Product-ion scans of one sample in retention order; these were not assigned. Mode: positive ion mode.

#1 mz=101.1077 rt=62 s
mz,intensity
55.0574,9
56.0630,14
59.0635,43
64.9665,2
80.9753,5
82.9776,6
84.0910,18
101.1098,100

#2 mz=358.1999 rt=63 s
mz,intensity
91.0564,7
152.0655,3
165.0750,3
215.0275,5
215.0927,4
228.0861,4
229.0463,4
237.9489,8
256.9621,86
297.9896,10
313.1440,12
341.0957,100
358.2044,21

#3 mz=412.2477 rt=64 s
mz,intensity
59.0667,5
100.1128,100
149.0211,12
219.9093,14
352.1241,12
412.2434,85

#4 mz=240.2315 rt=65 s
mz,intensity
55.0210,4
83.0906,11
85.0412,51
102.0936,9
103.0356,9
127.0859,42
138.9608,3
149.0224,35
156.0819,14
157.9730,18
158.1503,42
180.9809,42
181.0145,16
195.1230,38
198.0911,47
198.1675,4
205.0926,17
223.0917,4
223.1138,22
223.1528,4
240.2327,100

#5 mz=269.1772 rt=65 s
mz,intensity
80.9761,7
82.9816,13
98.9847,91
100.9887,100
121.1071,4
143.1515,3
155.0444,5
157.0525,29
186.9964,6
212.1197,8
213.1179,30
252.1608,4
269.1751,65

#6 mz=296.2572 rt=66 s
mz,intensity
57.0728,4
121.0278,4
149.0237,100
205.0858,14
279.1593,25
296.2560,22

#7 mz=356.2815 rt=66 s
mz,intensity
88.1125,60
88.1247,12
89.1189,57
90.1176,8
295.9572,4
356.2821,100

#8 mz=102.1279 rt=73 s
mz,intensity
58.0681,6
60.0474,97
60.0841,17
74.0994,7
102.1294,100

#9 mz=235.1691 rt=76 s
mz,intensity
57.0726,11
98.9756,5
179.1087,14
218.1125,9
235.1677,100

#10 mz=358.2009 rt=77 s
mz,intensity
152.0627,4
215.0219,4
228.0914,5
229.0392,6
247.0436,6
251.0393,3
256.9640,40
265.0565,3
297.9940,13
298.9413,5
341.0920,100
358.2039,11

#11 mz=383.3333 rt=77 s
mz,intensity
59.0608,4
88.1152,3
112.9205,1
112.9292,1
130.9301,1
139.0748,3
154.9298,1
195.1155,1
262.8941,1
300.1558,3
301.1470,3
322.9686,5
322.9875,19
325.2835,4
325.3013,2
339.0098,1
341.2223,1
347.2952,3
383.3334,100

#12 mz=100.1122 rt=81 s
mz,intensity
55.0579,100
83.0878,83
100.1137,95

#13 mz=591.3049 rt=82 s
mz,intensity
59.0622,9
89.0567,2
102.1284,5
133.0844,3
177.1138,5
210.1145,1
248.2050,2
291.2362,7
292.2420,5
336.2647,7
573.3535,9
574.3859,20
574.4097,32
591.3035,100

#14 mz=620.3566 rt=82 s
mz,intensity
74.0993,3
88.1133,14
455.9151,9
558.2344,8
602.1940,5
620.3589,100

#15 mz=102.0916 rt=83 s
mz,intensity
58.0680,9
60.0479,100
60.0831,22
74.0975,7
102.0934,95

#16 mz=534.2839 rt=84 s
mz,intensity
105.0732,17
119.0503,4
207.9981,5
249.1122,19
265.1029,1
369.1738,16
397.0326,3
414.9552,9
473.9932,3
489.2265,44
534.2867,100

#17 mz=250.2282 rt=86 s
mz,intensity
55.0562,2
59.0519,2
59.0635,2
84.0833,5
123.0810,6
124.0857,25
138.0540,3
166.0991,3
166.1333,43
167.1515,15
190.9916,3
191.1623,2
208.1128,5
208.1460,2
208.1806,57
215.1331,2
250.2276,100

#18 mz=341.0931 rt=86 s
mz,intensity
77.0405,3
88.1092,1
132.9252,4
152.0636,17
154.9326,7
165.0713,8
168.0566,4
214.9468,6
229.0384,4
236.9354,2
247.0478,6
262.8769,7
265.0530,4
280.9352,13
296.9572,14
322.9025,4
341.0903,100

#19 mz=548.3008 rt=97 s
mz,intensity
105.0682,7
119.0475,3
119.0847,13
133.0705,4
159.0812,2
249.1124,12
263.1249,3
307.1165,3
369.1712,7
383.1667,2
383.1889,5
397.1682,6
488.0146,3
503.2095,3
503.2395,64
548.3030,100

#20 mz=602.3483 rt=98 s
mz,intensity
100.1133,8
105.0693,2
119.0468,1
119.0874,5
133.0608,1
240.2642,1
249.1060,2
289.1468,1
369.1585,1
383.1321,1
383.1803,2
421.1988,1
488.2476,1
503.2453,15
542.1874,2
557.2964,2
585.4242,1
602.3469,100

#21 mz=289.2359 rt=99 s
mz,intensity
57.0718,10
59.0642,15
83.9774,18
97.0644,6
127.9754,29
128.9505,7
128.9617,7
169.9046,53
171.1375,100
187.9414,27
187.9859,38
226.1749,39
228.9748,39
244.1117,91
254.2271,31
272.2336,21

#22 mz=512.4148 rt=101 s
mz,intensity
89.0621,5
125.0008,2
133.0859,10
143.0662,1
177.1115,4
184.0737,29
185.0754,12
186.0763,10
221.1470,2
283.1602,3
327.2007,43
327.2882,6
331.9524,2
452.2208,4
494.2877,2
494.3333,5
495.3704,2
495.3947,4
495.4044,2
512.4146,100

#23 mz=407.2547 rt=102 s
mz,intensity
98.9844,10
137.1340,6
155.0108,35
199.0118,9
222.8801,6
224.0695,5
240.9291,5
241.0569,7
242.9912,15
244.9249,5
253.2566,5
256.9612,12
259.0688,11
264.9509,19
268.9034,8
282.0470,13
282.9138,6
286.9042,7
286.9216,7
286.9417,15
286.9786,28
305.9002,12
318.9874,5
324.1170,6
324.1493,11
324.2027,11
328.9109,8
346.9771,5
347.1244,5
347.2874,5
362.9336,5
363.0143,5
388.9064,7
389.2238,7
390.1083,5
407.2551,100

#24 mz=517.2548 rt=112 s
mz,intensity
104.9912,3
105.0701,2
107.0869,1
119.0487,3
119.0843,31
123.0409,2
131.0095,4
133.0632,6
263.1311,6
374.9388,3
396.9131,3
397.1212,5
397.1585,2
397.2072,5
414.9567,4
457.2975,4
458.2867,13
458.3099,15
517.2572,100

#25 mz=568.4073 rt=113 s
mz,intensity
184.0735,14
492.3439,7
510.3549,100
568.4078,12

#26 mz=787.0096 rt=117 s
mz,intensity
473.2644,23
532.3373,100
787.0121,24

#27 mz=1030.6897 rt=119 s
mz,intensity
510.3547,4
524.3724,1
532.3373,2
776.0103,1
1019.7044,12
1030.6857,100

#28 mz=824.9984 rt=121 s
mz,intensity
104.1066,27
356.3451,3
473.2622,36
510.3453,4
532.3386,85
533.3553,6
548.3044,9
613.2583,5
765.4393,9
787.3997,9
794.9940,100
795.4957,7
825.0016,91

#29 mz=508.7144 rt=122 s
mz,intensity
88.1158,24
157.1295,16
184.0688,9
492.3485,100

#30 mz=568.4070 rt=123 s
mz,intensity
184.0737,13
492.3441,8
510.3557,100
568.4083,14

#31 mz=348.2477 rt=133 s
mz,intensity
88.1115,3
98.9858,25
100.1142,3
113.0588,10
174.9931,6
176.9883,12
227.9753,3
228.9603,2
252.9985,17
254.9931,5
265.1715,3
265.2080,3
265.2421,2
276.8992,5
287.9767,3
288.0150,3
294.9043,7
313.2711,3
331.0040,51
331.1660,3
331.1819,2
348.2504,100

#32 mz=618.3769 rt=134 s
mz,intensity
88.1132,16
100.1077,1
101.1114,1
320.0033,1
397.2036,2
455.3477,1
474.2462,1
474.2775,4
484.1726,2
494.9204,2
498.1315,2
531.2726,5
533.3339,6
558.1284,1
558.1849,5
618.3717,100

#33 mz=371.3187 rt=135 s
mz,intensity
59.0632,100
59.0896,4
129.0583,26
222.9937,6
354.1674,4
355.0844,11

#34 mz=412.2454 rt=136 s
mz,intensity
83.0891,22
88.1158,7
100.1120,100
247.9298,9
351.9781,11

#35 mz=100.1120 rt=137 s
mz,intensity
55.0578,100
83.0880,98
100.1139,85

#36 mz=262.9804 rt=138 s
mz,intensity
83.0031,11
98.9816,7
101.0092,24
101.9517,20
104.9939,39
143.0201,10
143.0543,39
162.0125,12
180.9793,3
203.0782,29
203.0875,7
203.1074,3
203.1275,10
262.9806,100

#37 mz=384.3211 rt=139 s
mz,intensity
59.0633,100
88.1133,7
100.1163,7
102.1249,5
130.9285,10
142.0895,16
212.1016,7
288.9365,51
297.2248,15
318.9833,16
324.0092,16
324.1274,24
324.2138,24
339.2084,17
367.1603,34
367.3172,34
367.3672,26

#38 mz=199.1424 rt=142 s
mz,intensity
57.9385,14
71.9535,6
77.0420,4
97.0423,3
98.9614,34
98.9764,52
113.9851,16
116.9478,25
138.9678,24
139.0820,9
140.0045,10
144.9527,5
157.0971,15
157.9741,100
158.0118,41
158.0459,4
180.9773,9
181.0284,4
199.1405,61

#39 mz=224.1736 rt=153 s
mz,intensity
58.0668,5
62.9820,5
70.0295,4
77.0377,5
82.0349,6
82.0669,6
84.0885,5
91.0584,5
93.0660,3
119.0505,2
122.0795,8
123.0514,8
138.9664,4
140.0825,6
149.0304,4
150.0276,14
164.1182,2
165.0090,2
165.0553,19
167.9958,2
182.1239,2
182.1382,5
224.1763,100

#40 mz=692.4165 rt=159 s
mz,intensity
119.0867,9
259.1619,4
541.3027,5
545.2303,3
545.2554,28
563.2714,5
572.1933,3
675.3832,100

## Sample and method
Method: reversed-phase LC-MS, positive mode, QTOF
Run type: standard
Material: lipid standards
Project: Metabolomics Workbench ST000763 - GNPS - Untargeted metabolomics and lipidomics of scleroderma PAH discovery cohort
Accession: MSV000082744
